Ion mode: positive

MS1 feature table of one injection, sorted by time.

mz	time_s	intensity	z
680.593	972	5.3e1	-
485.490	972	4.5e1	-
754.661	972	4.3e1	-
322.290	972	3.4e1	-
628.549	972	1.4e2	-
575.515	972	1.4e2	-
544.469	972	1.2e2	-
379.300	972	1.2e2	-
599.502	972	1.1e2	-
717.545	972	1.0e2	-
435.355	972	9.6e1	-
623.611	972	9.5e1	-
645.583	972	9.0e1	-
462.396	972	8.0e1	-
568.449	972	7.8e1	-
102.074	972	3.7e1	-
598.520	973	1.3e2	-
676.654	973	1.0e2	-
453.395	973	9.0e1	-
365.282	973	6.1e1	-
486.493	973	4.6e1	-
724.645	973	4.5e1	-
417.325	973	3.8e1	-
405.324	973	3.5e1	-
512.401	973	1.3e2	-
664.645	973	1.1e2	-
366.315	973	9.8e1	-
483.452	973	8.7e1	-
649.619	973	8.3e1	-
352.307	973	4.7e1	-
674.466	973	4.3e1	-
413.379	973	4.3e1	-
383.323	973	3.6e1	-
511.488	974	1.2e2	-
484.476	974	8.9e1	-
470.458	974	8.8e1	-
475.391	974	8.5e1	-
454.430	974	8.3e1	-
659.500	974	7.8e1	-
707.478	974	5.9e1	-
575.403	974	5.4e1	-
402.288	974	4.9e1	-
442.426	974	4.1e1	-
645.484	974	3.8e1	-
530.449	974	1.3e2	-
547.485	974	1.3e2	-
656.564	974	1.2e2	-
541.533	974	9.0e1	-
291.250	974	6.4e1	-
702.669	974	5.6e1	-
389.282	974	4.7e1	-
215.126	974	4.2e1	-
702.518	975	1.2e2	-
449.372	975	1.0e2	-
380.319	975	9.2e1	-
429.305	975	7.6e1	-
712.625	975	7.1e1	-
625.527	975	6.7e1	-
426.383	975	6.2e1	-
182.963	975	5.4e1	-
630.455	975	5.0e1	-
479.414	975	1.1e2	-
459.346	975	1.1e2	-
423.351	975	1.1e2	-
436.379	975	1.0e2	-
585.489	975	9.6e1	-
678.665	975	8.2e1	-
698.617	975	7.1e1	-
355.288	975	6.5e1	-
505.436	976	1.1e2	-
513.402	976	1.1e2	-
487.370	976	1.1e2	-
425.368	976	9.0e1	-
597.497	976	8.1e1	-
627.542	976	7.9e1	-
568.459	976	7.5e1	-
659.616	976	6.1e1	-
718.693	976	4.8e1	-
615.508	976	1.4e2	-
544.464	976	1.2e2	-
468.368	976	1.0e2	-
473.353	976	9.8e1	-
630.177	976	9.0e1	-
470.453	976	8.8e1	-
642.196	976	7.0e1	1
371.095	976	5.3e1	-
102.087	976	5.1e1	-
403.293	976	3.9e1	-
584.493	977	1.4e2	-
493.435	977	1.2e2	-
478.423	977	1.2e2	-
547.474	977	1.2e2	-
447.354	977	1.1e2	-
366.311	977	1.1e2	-
499.391	977	9.9e1	-
435.363	977	8.9e1	-
425.365	977	8.6e1	-
637.634	977	8.3e1	-
661.610	977	7.8e1	-
704.672	977	5.7e1	-
397.339	977	5.5e1	-
103.956	977	4.7e1	-
243.882	977	4.6e1	-
453.403	977	8.3e1	-
553.422	977	7.4e1	-
433.346	977	7.1e1	-
677.640	977	6.8e1	-
460.365	977	6.0e1	-
589.520	978	1.3e2	-
697.428	978	1.2e2	1
545.450	978	1.1e2	-
517.429	978	1.0e2	-
533.358	978	6.7e1	-
708.677	978	6.5e1	-
663.450	978	5.0e1	-
402.282	978	4.8e1	-
570.592	978	4.2e1	-
322.287	978	3.6e1	-
630.580	978	1.4e2	-
545.464	978	1.2e2	-
599.508	978	1.1e2	-
473.365	978	8.7e1	-
443.333	978	8.5e1	-
569.453	978	7.0e1	-
609.487	978	7.0e1	-
638.529	978	6.0e1	-
371.277	978	4.9e1	-
612.636	978	4.7e1	-
349.289	978	4.5e1	-
485.378	979	1.3e2	-
612.516	979	1.2e2	-
391.288	979	1.0e2	-
484.482	979	8.9e1	-
439.384	979	8.6e1	-
503.424	979	8.1e1	-
645.589	979	7.5e1	-
554.436	979	7.0e1	-
696.603	979	6.4e1	-
703.519	979	6.2e1	-
354.291	979	4.9e1	-
412.376	979	4.7e1	-
658.494	979	1.3e2	-
491.407	979	1.2e2	-
640.558	979	1.1e2	-
377.291	979	9.1e1	-
633.594	979	9.0e1	-
637.622	979	7.9e1	-
688.648	979	7.8e1	-
639.632	979	6.4e1	-
655.256	979	6.4e1	-
706.693	979	6.1e1	-
527.527	979	6.1e1	-
677.655	979	5.7e1	-
511.388	979	5.4e1	-
691.674	979	3.9e1	-
454.369	980	1.5e2	-
642.560	980	1.3e2	-
469.361	980	8.0e1	-
408.355	980	7.5e1	-
790.574	980	5.9e1	-
407.333	980	5.9e1	-
740.636	980	5.7e1	-
514.515	980	5.7e1	-
419.323	980	5.4e1	-
772.611	980	4.9e1	-
499.502	980	4.4e1	-
182.966	980	4.1e1	-
662.630	980	1.3e2	-
609.584	980	1.2e2	-
678.656	980	9.6e1	-
503.413	980	9.4e1	-
473.354	980	9.1e1	-
617.456	980	6.6e1	-
964.689	980	5.9e1	-
747.553	980	5.5e1	-
479.419	981	1.2e2	-
601.512	981	1.2e2	-
920.662	981	1.0e2	1
423.346	981	9.6e1	-
555.554	981	9.3e1	-
925.616	981	8.5e1	-
728.579	981	6.7e1	-
700.644	981	6.1e1	-
672.513	981	5.7e1	-
727.611	981	5.4e1	-
707.463	981	3.7e1	-
607.576	981	1.5e2	-
591.549	981	1.3e2	-
626.547	981	1.1e2	-
543.435	981	1.0e2	-
461.376	981	8.7e1	-
481.445	981	7.5e1	-
715.592	981	5.6e1	-
426.383	981	5.5e1	-
666.554	981	4.5e1	-
420.347	981	4.5e1	-
556.436	982	1.4e2	-
553.540	982	1.4e2	-
612.525	982	1.4e2	-
595.591	982	1.0e2	-
616.447	982	9.8e1	-
514.422	982	8.0e1	-
568.460	982	7.9e1	-
486.392	982	7.1e1	-
469.439	982	6.8e1	-
689.646	982	6.2e1	-
500.503	982	5.0e1	-
472.363	982	4.1e1	-
498.391	982	1.3e2	-
509.470	982	1.3e2	-
547.489	982	1.2e2	-
671.568	982	8.8e1	-
465.407	982	8.6e1	-
378.307	982	4.4e1	-
611.185	982	4.0e1	-
395.332	982	3.8e1	-
628.545	983	1.4e2	-
617.553	983	1.2e2	-
598.508	983	1.2e2	-
557.449	983	1.2e2	-
613.516	983	9.2e1	-
495.449	983	9.0e1	-
435.358	983	8.7e1	-
469.354	983	7.8e1	-
555.445	983	7.8e1	-
474.389	983	6.8e1	-
408.359	983	5.6e1	-
707.487	983	5.2e1	-
630.571	983	1.4e2	-
366.313	983	1.1e2	-
423.352	983	1.0e2	-
712.617	983	8.5e1	-
661.620	983	6.6e1	-
422.365	983	6.4e1	-
675.632	983	6.2e1	-
653.537	983	6.1e1	-
483.369	983	5.4e1	-
363.288	983	5.1e1	-
897.578	983	5.0e1	-
514.522	983	4.0e1	-
523.486	984	1.4e2	-
603.533	984	1.3e2	-
437.373	984	9.9e1	-
488.401	984	8.3e1	-
502.428	984	8.2e1	-
436.374	984	7.7e1	-
680.673	984	6.9e1	-
420.355	984	3.8e1	-
881.597	984	1.4e2	1
635.614	984	1.0e2	-
655.550	984	7.3e1	-
336.298	984	5.7e1	-
427.387	984	5.4e1	-
791.582	984	4.7e1	-
570.583	984	4.4e1	-
837.564	985	1.4e2	-
621.591	985	1.1e2	-
584.478	985	1.0e2	-
585.489	985	9.3e1	-
712.608	985	9.2e1	-
463.381	985	8.8e1	-
489.333	985	8.2e1	-
583.588	985	6.8e1	-
486.391	985	5.9e1	-
217.106	985	5.8e1	-
102.075	985	4.4e1	-
600.523	985	1.5e2	-
837.576	985	1.3e2	1
584.492	985	1.3e2	-
468.377	985	1.1e2	-
658.610	985	1.0e2	-
519.455	985	9.7e1	-
501.401	985	8.1e1	-
794.553	985	7.7e1	-
470.459	985	7.6e1	-
422.358	985	7.3e1	-
809.520	985	5.5e1	-
853.545	985	5.5e1	-
500.393	985	5.5e1	-
499.489	985	4.9e1	-
407.326	985	4.5e1	-
412.384	985	3.5e1	-
642.557	986	1.3e2	-
670.577	986	1.3e2	-
605.564	986	1.3e2	-
503.405	986	1.0e2	-
802.601	986	7.3e1	-
454.430	986	7.2e1	-
699.594	986	7.0e1	-
629.562	986	6.6e1	-
702.664	986	5.9e1	-
853.556	986	5.3e1	-
630.447	986	4.9e1	-
571.458	986	1.3e2	-
631.572	986	9.3e1	-
462.389	986	8.0e1	-
393.308	986	7.4e1	-
672.625	986	6.6e1	-
421.346	986	6.0e1	-
660.479	986	5.7e1	-
368.304	986	5.4e1	-
598.515	987	1.2e2	-
391.288	987	1.1e2	-
481.431	987	1.0e2	-
666.631	987	9.9e1	-
380.318	987	9.3e1	-
497.471	987	8.8e1	-
517.437	987	8.7e1	-
730.442	987	8.0e1	-
541.541	987	7.6e1	-
678.667	987	7.3e1	-
652.651	987	7.0e1	-
846.634	987	5.8e1	-
924.235	987	5.6e1	-
354.288	987	5.5e1	-
756.650	987	5.5e1	-
553.422	987	4.9e1	-
583.579	987	1.0e2	-
627.519	987	8.1e1	-
765.505	987	6.1e1	-
500.402	987	5.7e1	-
313.231	987	5.7e1	-
795.535	987	4.5e1	-
140.996	987	3.9e1	-
195.122	987	3.7e1	-
749.523	988	1.4e2	-
595.572	988	1.4e2	-
558.479	988	1.3e2	-
449.367	988	1.1e2	-
659.504	988	8.1e1	-
682.591	988	7.8e1	-
439.387	988	7.5e1	-
704.665	988	6.5e1	-
596.595	988	1.3e2	-
525.501	988	1.2e2	-
664.652	988	1.1e2	-
645.595	988	7.5e1	-
765.494	988	6.8e1	-
644.476	988	6.7e1	-
681.570	988	5.6e1	-
706.490	988	5.0e1	-
925.251	988	4.7e1	-
718.690	988	4.6e1	-
284.290	988	3.6e1	-
537.500	989	1.4e2	-
702.521	989	1.4e2	-
607.573	989	1.3e2	-
335.274	989	1.2e2	-
495.455	989	1.1e2	-
609.593	989	1.1e2	-
633.587	989	1.1e2	-
698.600	989	8.8e1	-
425.364	989	7.9e1	-
641.535	989	7.8e1	-
706.682	989	6.8e1	-
582.473	989	6.2e1	-
458.356	989	4.2e1	-
589.531	989	1.3e2	-
454.366	989	1.2e2	-
676.647	989	1.1e2	-
463.389	989	9.5e1	-
436.375	989	9.5e1	-
587.516	989	7.8e1	-
367.301	989	7.0e1	-
460.362	989	5.6e1	-
349.289	989	5.1e1	-
927.230	989	4.4e1	-
182.189	989	3.6e1	-
561.492	990	1.2e2	-
379.299	990	1.2e2	-
642.568	990	1.2e2	-
473.360	990	8.7e1	-
585.474	990	8.6e1	-
450.386	990	8.3e1	-
515.417	990	8.0e1	-
421.339	990	6.1e1	-
411.358	990	5.9e1	-
381.318	990	5.5e1	-
834.610	990	4.8e1	-
876.639	990	4.1e1	-
615.502	990	1.4e2	-
705.500	990	1.4e2	-
600.527	990	1.2e2	-
479.414	990	1.1e2	-
476.410	990	8.6e1	-
790.586	990	8.0e1	-
433.348	990	6.2e1	-
581.459	990	6.0e1	-
291.253	990	5.4e1	-
639.645	990	5.2e1	-
686.528	990	5.1e1	-
389.276	990	4.7e1	-
630.574	991	1.5e2	-
553.535	991	1.3e2	-
517.428	991	9.2e1	-
516.438	991	9.1e1	-
459.347	991	9.0e1	-
690.656	991	8.8e1	-
653.541	991	6.7e1	-
686.638	991	6.4e1	-
